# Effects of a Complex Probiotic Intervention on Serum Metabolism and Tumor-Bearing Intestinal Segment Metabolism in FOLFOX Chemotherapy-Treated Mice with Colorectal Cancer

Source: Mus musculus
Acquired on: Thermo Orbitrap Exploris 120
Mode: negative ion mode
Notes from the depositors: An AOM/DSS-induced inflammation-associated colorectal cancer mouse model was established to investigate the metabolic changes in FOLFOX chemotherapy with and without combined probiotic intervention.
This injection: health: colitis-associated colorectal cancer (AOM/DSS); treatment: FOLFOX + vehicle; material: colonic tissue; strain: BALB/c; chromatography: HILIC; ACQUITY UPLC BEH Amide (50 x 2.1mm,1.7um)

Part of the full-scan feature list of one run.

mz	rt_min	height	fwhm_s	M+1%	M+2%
248.998	3.53	1.0e5	4	-	-
249.955	3.53	9.2e4	15	-	-
147.962	3.53	7.7e4	26	-	-
450.922	3.53	7.1e4	10	-	-
371.950	3.53	7.0e4	10	-	-
486.972	3.53	6.9e4	11	-	-
447.033	3.54	3.5e5	18	-	-
344.957	3.54	3.4e5	19	-	-
203.028	3.54	2.8e5	14	-	-
347.989	3.54	2.3e5	18	-	-
446.963	3.54	1.6e5	13	-	-
568.974	3.54	1.3e5	12	34	-
146.958	3.54	8.0e4	15	-	-
554.006	3.55	1.2e5	12	-	-
202.083	3.55	1.2e5	3	-	-
732.979	3.55	1.1e5	11	38	-
74.024	3.56	4.2e5	19	-	-
442.991	3.56	3.0e5	16	-	-
529.036	3.56	2.5e5	17	33	21
545.013	3.56	1.9e5	14	-	-
102.056	3.56	1.9e5	6	-	-
593.941	3.56	9.1e4	10	-	-
511.937	3.56	7.9e4	14	-	-
71.014	3.57	7.7e5	3	-	-
365.030	3.57	3.9e5	19	20	16
282.957	3.57	2.0e5	18	-	-
364.960	3.57	1.9e5	15	-	-
552.997	3.57	1.3e5	12	-	-
448.035	3.57	9.4e4	15	-	-
429.934	3.57	7.8e4	11	-	-
743.042	3.57	7.6e4	6	-	-
683.022	3.57	7.1e4	6	-	-
262.954	3.59	3.4e5	21	-	-
99.008	3.59	3.1e5	10	-	-
142.998	3.59	1.6e5	4	-	-
148.970	3.59	1.3e5	25	-	-
677.014	3.59	7.5e4	8	-	-
413.052	3.60	3.1e5	9	13	-
463.010	3.60	2.4e5	19	18	-
402.999	3.60	2.1e5	18	-	-
579.037	3.60	1.4e5	8	31	-
307.997	3.60	1.3e5	17	-	-
497.034	3.60	1.2e5	7	-	-
371.041	3.60	1.2e5	8	-	-
577.057	3.60	1.1e5	8	-	-
308.098	3.60	7.8e4	10	-	-
146.973	3.60	7.2e4	14	-	-
391.070	3.61	4.6e5	8	13	-
473.073	3.61	3.7e5	8	17	-
331.049	3.61	3.0e5	8	-	-
197.033	3.61	2.7e5	3	-	-
381.007	3.61	2.7e5	19	-	-
495.055	3.61	2.2e5	8	16	-
555.075	3.61	2.0e5	8	17	-
661.040	3.61	1.3e5	7	-	-
429.025	3.61	1.3e5	9	-	-
445.130	3.61	1.1e5	13	-	-
476.047	3.61	1.0e5	6	-	-
511.028	3.61	9.6e4	10	-	-
637.078	3.61	9.1e4	7	-	-
278.986	3.61	8.9e4	17	-	-
595.010	3.61	7.4e4	7	-	-
249.046	3.62	4.6e5	9	8	-
167.043	3.62	3.8e5	9	-	-
309.067	3.62	3.4e5	8	11	-
145.050	3.62	2.9e5	3	-	-
313.112	3.62	1.8e5	8	-	-
188.067	3.62	1.4e5	4	-	-
243.061	3.62	1.1e5	3	-	-
289.039	3.62	8.0e4	8	-	-
489.047	3.62	7.9e4	8	-	-
245.077	3.62	7.4e4	3	-	-
416.026	3.62	6.9e4	7	-	-
146.972	3.62	6.8e4	15	-	-
445.966	3.62	6.6e4	13	-	-
407.044	3.62	6.4e4	10	-	-
533.081	3.62	6.3e4	10	-	-
467.055	3.62	6.2e4	10	-	-
347.022	3.63	1.3e5	10	-	-
265.020	3.63	1.1e5	12	-	-
394.044	3.63	7.6e4	8	-	-
244.166	3.63	6.8e4	5	-	-
146.959	3.63	6.6e4	7	-	-
214.048	3.64	3.0e5	3	-	-
186.038	3.64	1.9e5	10	-	-
231.098	3.64	9.2e4	3	-	-
296.051	3.64	8.4e4	3	-	-
131.034	3.66	6.3e5	3	-	-
77.054	3.66	1.3e5	3	-	-
235.030	3.66	6.9e4	8	-	-
188.056	3.67	3.7e5	3	-	-
76.039	3.67	1.5e5	4	-	-
221.004	3.67	1.1e5	4	-	-
303.006	3.67	7.0e4	3	-	-
451.078	3.67	6.6e4	8	-	-
432.046	3.67	6.5e4	6	-	-
377.054	3.67	6.3e4	11	-	-
161.045	3.68	7.9e5	6	7	-
283.028	3.68	5.2e5	28	14	-
215.032	3.68	2.6e5	3	-	-
359.118	3.68	1.9e5	3	-	-
383.982	3.68	6.9e4	25	-	-
368.006	3.68	6.7e4	14	-	-
284.098	3.69	5.9e5	4	9	-
182.022	3.69	5.6e5	4	-	-
325.124	3.69	5.6e5	4	-	-
193.035	3.69	2.0e5	4	-	-
298.113	3.69	1.7e5	4	-	-
311.108	3.69	1.4e5	3	-	-
200.032	3.69	1.3e5	6	-	-
113.035	3.69	8.4e4	8	-	-
72.993	3.69	6.8e4	31	-	-
131.046	3.70	9.2e5	6	4	-
398.118	3.70	9.1e5	3	14	-
253.008	3.70	8.8e5	3	-	-
480.121	3.70	7.2e5	3	15	-
319.090	3.70	6.8e5	3	-	-
118.050	3.70	6.1e5	20	-	-
171.006	3.70	4.9e5	3	-	-
216.023	3.70	4.0e5	8	-	-
420.100	3.70	3.0e5	3	-	-
399.004	3.70	2.7e5	3	-	-
274.990	3.70	2.3e5	3	-	-
402.163	3.70	2.1e5	3	-	-
562.125	3.70	2.1e5	3	-	-
414.092	3.70	2.1e5	3	-	-
317.001	3.70	1.9e5	3	-	-
504.082	3.70	1.8e5	3	-	-
400.097	3.70	1.7e5	3	-	-
338.097	3.70	1.7e5	3	-	-
272.085	3.70	1.6e5	8	-	-
483.096	3.70	1.6e5	3	-	-
586.085	3.70	1.6e5	3	-	-
436.074	3.70	1.5e5	3	-	-
401.092	3.70	1.5e5	3	-	-
458.127	3.70	1.4e5	3	-	-
354.071	3.70	1.4e5	3	-	-
502.103	3.70	1.3e5	3	-	-
127.051	3.70	1.2e5	10	-	-
197.021	3.70	1.2e5	3	-	-
279.024	3.70	1.2e5	3	-	-
173.009	3.70	1.2e5	30	-	-
484.166	3.70	1.2e5	3	-	-
255.983	3.70	1.1e5	3	-	-
481.007	3.70	1.1e5	3	-	-
299.096	3.70	1.0e5	8	-	-
496.096	3.70	9.7e4	3	-	-
294.178	3.70	9.1e4	35	-	-
165.040	3.70	8.6e4	17	-	-
195.050	3.70	8.6e4	15	-	-
152.995	3.70	8.4e4	3	-	-
566.169	3.70	8.3e4	3	-	-
668.088	3.70	8.1e4	3	-	-
388.148	3.70	7.7e4	3	-	-
256.980	3.70	7.7e4	3	-	-
602.058	3.70	7.6e4	3	-	-
540.130	3.70	7.6e4	3	-	-
267.024	3.70	7.3e4	3	-	-
414.977	3.70	7.0e4	3	-	-
361.026	3.70	6.7e4	3	-	-
302.100	3.71	7.2e5	3	9	-
189.012	3.71	5.1e5	8	-	-
210.053	3.71	2.9e5	3	-	-
228.063	3.71	2.7e5	3	-	-
284.089	3.71	9.5e4	3	-	-
114.019	3.71	8.3e4	5	-	-
130.050	3.71	6.6e4	5	-	-
448.095	3.71	6.6e4	3	-	-
305.074	3.71	6.5e4	3	-	-
213.048	3.72	1.5e5	10	-	-
147.029	3.74	6.6e5	6	-	-
231.061	3.74	1.1e5	3	-	-
160.025	3.74	1.0e5	6	-	-
378.053	3.75	2.8e5	4	-	-
217.046	3.75	1.5e5	3	-	-
261.072	3.75	1.1e5	4	-	-
135.980	3.75	9.0e4	4	-	-
460.058	3.75	8.8e4	4	-	-
296.051	3.76	4.6e5	4	-	-
299.025	3.76	2.7e5	4	-	-
174.088	3.76	1.1e5	8	-	-
496.037	3.76	1.1e5	5	-	-
227.201	3.76	6.4e4	69	-	-
343.075	3.77	8.6e5	4	-	-
337.061	3.77	8.4e5	4	-	-
256.044	3.77	7.6e5	5	-	-
266.004	3.77	6.8e5	5	7	5
128.035	3.77	6.2e5	6	-	-
332.033	3.77	5.9e5	5	9	-
359.043	3.77	5.9e5	4	10	-
228.048	3.77	5.5e5	5	9	-
365.057	3.77	5.0e5	4	-	-
253.004	3.77	4.5e5	4	-	-
383.082	3.77	3.9e5	3	-	-
102.056	3.77	3.7e5	4	-	-
272.018	3.77	3.5e5	4	-	-
234.062	3.77	3.0e5	4	-	-
327.107	3.77	2.8e5	4	-	-
338.047	3.77	2.8e5	5	-	-
405.064	3.77	2.7e5	3	-	-
375.017	3.77	2.6e5	4	-	-
353.036	3.77	2.6e5	4	-	-
151.056	3.77	2.5e5	4	-	-
381.031	3.77	2.4e5	4	-	-
348.007	3.77	2.4e5	5	-	-
228.036	3.77	1.9e5	4	-	-
389.096	3.77	1.9e5	3	-	-
349.089	3.77	1.8e5	4	-	-
335.007	3.77	1.7e5	5	-	-
268.978	3.77	1.6e5	4	-	-
310.038	3.77	1.6e5	4	-	-
244.013	3.77	1.6e5	4	-	-
422.040	3.77	1.5e5	4	-	-
314.096	3.77	1.5e5	4	-	-
331.055	3.77	1.5e5	3	-	-
457.021	3.77	1.4e5	4	-	-
287.985	3.77	1.4e5	4	-	-
184.001	3.77	1.4e5	4	-	-
441.046	3.77	1.4e5	4	-	-
463.033	3.77	1.4e5	4	-	-
107.066	3.77	1.4e5	4	-	-
550.064	3.77	1.4e5	3	-	-
316.053	3.77	1.3e5	4	-	-
326.015	3.77	1.3e5	5	-	-
372.025	3.77	1.2e5	5	-	-
411.078	3.77	1.2e5	3	-	-
428.053	3.77	1.2e5	4	-	-
450.035	3.77	1.2e5	4	-	-
290.022	3.77	1.1e5	6	-	-
556.076	3.77	1.1e5	3	-	-
371.071	3.77	1.1e5	4	-	-
447.060	3.77	1.0e5	4	-	-
234.050	3.77	1.0e5	4	-	-
246.996	3.77	9.9e4	4	-	-
336.077	3.77	9.6e4	4	-	-
474.044	3.77	8.5e4	4	-	-
305.996	3.77	8.1e4	6	-	-
420.050	3.77	7.9e4	4	-	-
438.013	3.77	7.7e4	3	-	-
404.103	3.77	7.6e4	9	-	-
466.009	3.77	7.6e4	4	-	-
300.080	3.77	7.5e4	6	-	-
399.057	3.77	7.3e4	3	-	-
523.048	3.77	7.2e4	3	-	-
244.022	3.77	7.0e4	4	-	-
320.109	3.77	6.2e4	3	-	-
324.092	3.78	3.3e5	6	12	-
259.018	3.78	2.2e5	5	-	-
414.035	3.78	2.1e5	6	-	-
134.049	3.78	1.8e5	4	-	-
444.023	3.78	1.4e5	4	-	-
392.041	3.78	1.2e5	5	-	-
350.981	3.78	1.2e5	5	-	-
354.020	3.78	1.1e5	5	-	-
408.018	3.78	1.0e5	4	-	-
387.999	3.78	9.2e4	5	-	-
341.021	3.78	8.0e4	5	-	-
490.020	3.78	7.7e4	6	-	-
293.999	3.78	7.2e4	6	-	-
459.996	3.78	7.1e4	3	-	-
430.009	3.80	9.9e4	5	-	-
417.010	3.80	7.5e4	5	-	-
454.027	3.80	6.4e4	5	-	-
376.974	3.82	8.1e5	4	-	-
378.973	3.82	5.5e5	4	-	-
456.980	3.82	4.2e5	2	-	-
203.030	3.82	3.7e5	3	-	-
472.954	3.82	1.9e5	3	-	-
247.989	3.82	1.4e5	15	-	-
304.060	3.82	1.3e5	13	-	-
546.010	3.82	1.1e5	2	-	-
136.964	3.82	1.0e5	7	-	-
166.014	3.82	9.4e4	16	-	-
236.987	3.83	3.2e5	3	-	-
390.951	3.83	2.8e5	3	-	-
301.064	3.83	1.8e5	4	-	-
82.954	3.83	1.7e5	16	-	-
459.955	3.83	1.7e5	3	-	-
247.093	3.83	1.4e5	4	-	-
437.972	3.83	1.2e5	3	-	-
356.170	3.83	1.0e5	13	-	-
512.012	3.83	1.0e5	4	-	-
418.967	3.83	8.5e4	6	-	-
307.078	3.83	7.6e4	6	-	-
115.003	3.84	5.6e5	10	-	-
217.007	3.84	4.8e5	5	-	-
382.099	3.84	3.6e5	3	-	-
323.046	3.84	8.4e4	4	-	-
345.028	3.84	7.2e4	4	-	-
236.014	3.86	7.7e5	7	6	-
251.988	3.86	3.8e5	8	-	-
318.017	3.86	3.2e5	7	-	-
154.012	3.86	2.5e5	7	-	-
287.049	3.86	2.3e5	5	-	-
236.004	3.86	2.2e5	29	-	-
214.033	3.86	2.0e5	7	-	-
217.991	3.86	2.0e5	9	-	-
238.988	3.86	1.8e5	7	-	-
214.020	3.86	1.3e5	7	-	-
400.020	3.86	1.2e5	7	-	-
309.030	3.86	1.1e5	5	-	-
320.993	3.86	1.0e5	9	-	-
258.046	3.86	9.3e4	11	-	-
336.966	3.86	8.7e4	8	-	-
331.012	3.86	8.6e4	5	-	-
273.970	3.86	7.8e4	8	-	-
229.997	3.86	7.8e4	7	-	-
312.000	3.86	7.7e4	7	-	-
296.023	3.86	7.4e4	8	-	-
240.035	3.86	6.3e4	17	-	-
226.048	3.87	2.8e5	3	-	-
333.991	3.87	1.8e5	7	-	-
322.065	3.87	1.0e5	2	-	-
415.994	3.87	8.7e4	8	-	-
236.998	3.87	7.0e4	8	-	-
378.026	3.87	6.9e4	8	-	-
360.931	3.87	6.5e4	25	-	-
217.082	3.88	2.5e5	3	-	-
203.022	3.88	2.1e5	30	-	-
254.963	3.88	7.3e4	6	-	-
133.019	3.88	7.1e4	9	-	-
396.982	3.88	6.6e4	10	-	-
346.055	3.89	3.8e5	5	9	-
386.032	3.89	8.5e4	3	-	-
232.924	3.89	8.4e4	9	-	-
227.004	3.89	8.1e4	17	-	-
428.058	3.89	6.9e4	5	-	-
198.017	3.91	4.5e5	3	-	-
240.870	3.91	3.3e5	5	-	-
237.870	3.91	2.2e5	5	-	-
238.869	3.91	2.2e5	6	-	-
219.999	3.91	2.2e5	3	-	-
234.871	3.91	1.9e5	5	-	-
239.871	3.91	1.4e5	5	-	-
236.870	3.91	1.2e5	6	-	-
242.872	3.91	1.2e5	6	-	-
218.005	3.91	7.5e4	27	-	-
254.014	3.92	8.0e5	24	-	-
233.077	3.92	3.7e5	4	-	-
166.983	3.92	1.7e5	26	-	-
162.939	3.92	1.2e5	8	-	-
239.039	3.92	8.9e4	9	-	-
260.975	3.92	7.5e4	11	-	-
299.005	3.93	2.8e5	30	-	-
274.104	3.93	1.9e5	3	-	-
178.972	3.93	1.7e5	11	-	-
173.104	3.93	9.4e4	22	-	-
278.928	3.93	7.8e4	10	-	-
340.923	3.93	7.5e4	8	-	-
181.946	3.93	7.0e4	10	-	-
380.934	3.93	6.7e4	10	-	-
296.037	3.93	6.2e4	4	-	-
313.930	3.94	4.8e5	10	-	-
172.957	3.94	3.9e5	13	-	-
154.947	3.94	2.7e5	13	-	-
278.000	3.94	2.0e5	15	-	-
323.027	3.94	1.3e5	4	-	-
219.062	3.94	1.2e5	3	-	-
260.088	3.94	1.1e5	4	-	-
198.954	3.94	1.1e5	14	-	-
298.930	3.94	1.1e5	9	-	-
239.114	3.94	9.6e4	3	-	-
314.929	3.94	9.5e4	9	-	-
274.975	3.94	9.0e4	5	-	-
226.995	3.94	8.3e4	5	-	-
174.992	3.94	8.2e4	27	-	-
203.999	3.94	8.2e4	12	-	-
258.037	3.94	7.8e4	4	-	-
170.991	3.94	7.5e4	5	-	-
478.984	3.94	6.6e4	10	-	-
355.976	3.94	6.6e4	10	-	-
196.994	3.94	6.4e4	29	-	-
96.969	3.96	4.2e5	18	-	-
116.928	3.96	3.0e5	38	-	-
306.075	3.96	2.2e5	8	-	-
276.931	3.96	1.8e5	9	-	-
353.076	3.96	1.5e5	3	-	-
219.977	3.96	1.4e5	19	-	-
237.950	3.96	8.7e4	11	-	-
328.058	3.96	7.0e4	6	-	-
210.972	3.97	7.4e5	5	-	-
191.019	3.97	5.2e5	19	-	-
270.938	3.97	3.3e5	3	-	-
272.882	3.97	3.0e5	6	-	-
287.952	3.97	2.9e5	4	-	-
321.086	3.97	2.9e5	3	-	-
282.947	3.97	2.9e5	2	-	-
209.975	3.97	1.9e5	5	-	-
203.067	3.97	1.6e5	5	-	-
282.974	3.97	1.6e5	4	-	-
132.995	3.97	1.5e5	5	-	-
289.949	3.97	1.3e5	2	-	-
330.996	3.97	1.3e5	4	-	-
366.925	3.97	1.2e5	2	-	-
257.006	3.97	1.2e5	3	-	-
313.003	3.97	9.9e4	5	-	-
235.008	3.97	7.0e4	6	-	-
419.053	3.98	1.6e5	2	-	-
130.014	3.98	6.3e4	4	-	-
389.289	3.99	2.1e5	154	-	-
